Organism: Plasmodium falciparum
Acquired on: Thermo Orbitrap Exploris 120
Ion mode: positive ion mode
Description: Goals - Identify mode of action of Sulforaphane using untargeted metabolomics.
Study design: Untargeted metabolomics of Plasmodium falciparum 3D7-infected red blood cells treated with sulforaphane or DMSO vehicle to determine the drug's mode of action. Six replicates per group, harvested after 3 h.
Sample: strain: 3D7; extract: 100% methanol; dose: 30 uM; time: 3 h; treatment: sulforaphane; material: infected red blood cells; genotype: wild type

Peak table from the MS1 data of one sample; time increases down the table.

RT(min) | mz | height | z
11.50 | 169.058 | 1.1e6 | -
11.50 | 533.202 | 4.5e5 | -
11.50 | 246.110 | 3.3e5 | -
11.50 | 391.182 | 2.6e5 | -
11.51 | 149.081 | 1.5e6 | -
11.51 | 325.043 | 6.3e5 | -
11.51 | 276.119 | 5.0e5 | -
11.51 | 213.094 | 4.1e5 | -
11.51 | 252.078 | 3.4e5 | -
11.51 | 499.181 | 3.2e5 | -
11.51 | 679.543 | 3.1e5 | -
11.53 | 704.578 | 4.2e5 | -
11.53 | 762.246 | 3.5e5 | 1
11.53 | 679.481 | 3.5e5 | -
11.55 | 532.199 | 1.7e6 | -
11.55 | 811.669 | 4.2e5 | -
11.55 | 279.093 | 3.0e5 | -
11.55 | 626.234 | 2.5e5 | -
11.56 | 75.613 | 1.2e6 | -
11.56 | 398.827 | 1.1e6 | 2
11.56 | 257.149 | 5.6e5 | -
11.56 | 116.034 | 5.3e5 | -
11.56 | 341.193 | 4.9e5 | -
11.56 | 342.624 | 4.7e5 | -
11.56 | 396.090 | 3.8e5 | -
11.56 | 146.081 | 3.7e5 | -
11.56 | 245.121 | 3.3e5 | -
11.56 | 760.424 | 3.2e5 | -
11.56 | 788.672 | 2.7e5 | -
11.56 | 343.307 | 2.7e5 | -
11.56 | 419.208 | 2.6e5 | -
11.56 | 191.040 | 2.5e5 | -
11.56 | 228.207 | 2.5e5 | -
11.58 | 87.044 | 1.6e6 | -
11.58 | 88.039 | 1.0e6 | -
11.58 | 205.082 | 3.7e5 | -
11.58 | 458.081 | 2.5e5 | -
11.58 | 785.588 | 2.5e5 | -
11.59 | 74.024 | 3.6e5 | -
11.59 | 288.082 | 2.8e5 | -
11.59 | 178.009 | 2.7e5 | -
11.59 | 495.124 | 2.6e5 | -
11.59 | 130.047 | 2.5e5 | -
11.61 | 418.205 | 1.8e6 | -
11.61 | 457.169 | 1.7e6 | 1
11.61 | 100.076 | 3.0e5 | -
11.62 | 171.100 | 3.1e5 | -
11.62 | 340.242 | 2.5e5 | -
11.64 | 239.139 | 1.5e6 | -
11.64 | 105.074 | 8.6e5 | -
11.64 | 102.128 | 3.7e5 | -
11.64 | 330.073 | 3.2e5 | -
11.64 | 283.019 | 3.0e5 | -
11.64 | 213.123 | 2.9e5 | -
11.64 | 172.097 | 2.5e5 | -
11.64 | 243.026 | 2.5e5 | -
11.65 | 349.054 | 1.6e6 | 1
11.65 | 211.084 | 1.1e6 | -
11.65 | 453.360 | 7.5e5 | -
11.65 | 461.199 | 6.8e5 | 1
11.65 | 265.886 | 6.2e5 | 3
11.65 | 391.157 | 4.5e5 | -
11.65 | 333.151 | 3.7e5 | -
11.65 | 227.168 | 3.4e5 | -
11.65 | 243.170 | 2.9e5 | -
11.67 | 212.088 | 6.1e5 | -
11.67 | 285.035 | 5.6e5 | -
11.67 | 420.147 | 3.2e5 | -
11.67 | 684.483 | 2.6e5 | -
11.68 | 86.060 | 2.6e6 | -
11.68 | 155.043 | 1.3e6 | -
11.68 | 87.055 | 7.7e5 | -
11.68 | 453.323 | 7.1e5 | -
11.68 | 128.071 | 6.9e5 | -
11.68 | 132.102 | 4.4e5 | -
11.68 | 651.146 | 4.2e5 | -
11.68 | 371.036 | 3.8e5 | -
11.68 | 241.155 | 3.8e5 | -
11.68 | 680.012 | 2.8e5 | -
11.68 | 137.046 | 2.6e5 | -
11.68 | 74.060 | 2.6e5 | -
11.70 | 227.677 | 9.3e5 | -
11.70 | 203.114 | 9.1e5 | -
11.70 | 340.246 | 6.7e5 | -
11.70 | 248.160 | 5.7e5 | -
11.70 | 315.159 | 5.6e5 | -
11.70 | 413.790 | 4.4e5 | -
11.70 | 194.085 | 4.4e5 | -
11.70 | 319.272 | 3.4e5 | -
11.70 | 348.257 | 2.7e5 | -
11.70 | 481.108 | 2.6e5 | -
11.71 | 276.196 | 1.1e6 | -
11.71 | 177.025 | 6.2e5 | -
11.71 | 390.198 | 4.7e5 | -
11.71 | 444.181 | 4.6e5 | -
11.71 | 216.063 | 4.1e5 | -
11.71 | 359.156 | 3.7e5 | -
11.71 | 229.182 | 3.3e5 | -
11.71 | 231.084 | 3.2e5 | -
11.71 | 760.221 | 2.7e5 | -
11.71 | 231.110 | 2.7e5 | -
11.71 | 226.180 | 2.5e5 | -
11.71 | 444.191 | 2.5e5 | -
11.74 | 232.095 | 8.6e5 | -
11.74 | 245.186 | 4.4e5 | -
11.74 | 526.373 | 3.0e5 | -
11.74 | 257.153 | 2.6e5 | -
11.76 | 414.164 | 1.1e6 | 1
11.76 | 253.079 | 4.9e5 | -
11.76 | 309.129 | 4.1e5 | -
11.76 | 70.064 | 2.7e5 | -
11.76 | 412.797 | 2.6e5 | -
11.77 | 760.536 | 5.1e5 | -
11.77 | 457.266 | 3.9e5 | -
11.77 | 347.167 | 3.5e5 | -
11.77 | 331.111 | 3.2e5 | -
11.77 | 185.116 | 2.8e5 | -
11.77 | 336.140 | 2.7e5 | -
11.77 | 193.134 | 2.6e5 | -
11.79 | 616.177 | 1.0e6 | 1
11.79 | 453.327 | 8.5e5 | -
11.79 | 413.288 | 7.7e5 | -
11.79 | 213.048 | 4.0e5 | -
11.79 | 212.089 | 3.9e5 | -
11.79 | 348.773 | 3.6e5 | -
11.79 | 239.149 | 3.0e5 | -
11.79 | 855.477 | 2.7e5 | -
11.79 | 435.332 | 2.5e5 | -
11.79 | 394.099 | 2.5e5 | -
11.80 | 166.089 | 2.7e6 | -
11.80 | 341.764 | 1.7e6 | -
11.80 | 145.097 | 4.8e5 | -
11.80 | 462.851 | 4.1e5 | -
11.80 | 684.483 | 2.8e5 | -
11.80 | 342.265 | 2.5e5 | -
11.82 | 418.291 | 8.2e5 | -
11.82 | 227.169 | 3.3e5 | -
11.82 | 111.055 | 2.7e5 | -
11.82 | 307.212 | 2.6e5 | -
11.83 | 724.570 | 1.6e6 | 1
11.83 | 191.066 | 9.8e5 | -
11.83 | 112.087 | 7.2e5 | -
11.83 | 389.255 | 4.8e5 | -
11.83 | 760.312 | 4.2e5 | -
11.83 | 228.173 | 3.5e5 | -
11.83 | 198.149 | 2.5e5 | -
11.83 | 472.357 | 2.4e5 | -
11.85 | 171.113 | 1.5e6 | -
11.85 | 349.265 | 1.5e6 | 2
11.85 | 235.092 | 9.8e5 | -
11.85 | 453.364 | 9.1e5 | -
11.85 | 340.273 | 8.0e5 | 2
11.85 | 760.758 | 6.2e5 | -
11.85 | 215.175 | 3.9e5 | -
11.85 | 429.112 | 3.6e5 | -
11.85 | 229.182 | 3.3e5 | -
11.85 | 428.276 | 3.0e5 | -
11.85 | 70.065 | 2.8e5 | -
11.86 | 305.027 | 1.2e6 | -
11.86 | 446.047 | 6.1e5 | -
11.86 | 353.114 | 4.6e5 | -
11.86 | 451.094 | 2.8e5 | -
11.88 | 283.046 | 1.4e6 | -
11.88 | 565.084 | 2.8e5 | -
11.89 | 74.096 | 1.9e6 | -
11.89 | 89.071 | 1.5e6 | -
11.89 | 164.008 | 9.1e5 | -
11.89 | 410.769 | 6.1e5 | 2
11.89 | 367.165 | 5.5e5 | -
11.89 | 424.065 | 4.8e5 | -
11.89 | 468.029 | 4.5e5 | -
11.89 | 684.381 | 3.0e5 | -
11.89 | 124.087 | 2.7e5 | -
11.89 | 341.218 | 2.6e5 | -
11.91 | 276.728 | 3.8e5 | -
11.91 | 495.259 | 3.7e5 | -
11.91 | 116.071 | 3.5e5 | -
11.91 | 275.171 | 2.9e5 | -
11.91 | 423.183 | 2.6e5 | -
11.92 | 72.044 | 5.0e5 | -
11.92 | 369.238 | 2.4e5 | -
11.94 | 327.009 | 8.2e5 | -
11.94 | 250.051 | 6.0e5 | -
11.94 | 417.138 | 4.0e5 | -
11.94 | 497.337 | 3.8e5 | -
11.95 | 75.502 | 2.5e6 | -
11.95 | 76.039 | 7.5e5 | -
11.95 | 207.972 | 6.5e5 | -
11.95 | 409.173 | 5.8e5 | -
11.95 | 340.249 | 5.3e5 | 2
11.95 | 348.991 | 5.1e5 | -
11.95 | 333.169 | 3.6e5 | -
11.95 | 227.170 | 3.4e5 | -
11.95 | 113.071 | 3.2e5 | -
11.95 | 475.873 | 2.8e5 | -
11.95 | 319.161 | 2.7e5 | -
11.97 | 319.072 | 1.6e6 | -
11.97 | 610.233 | 1.4e6 | 1
11.97 | 185.990 | 9.6e5 | -
11.97 | 432.307 | 9.4e5 | 1
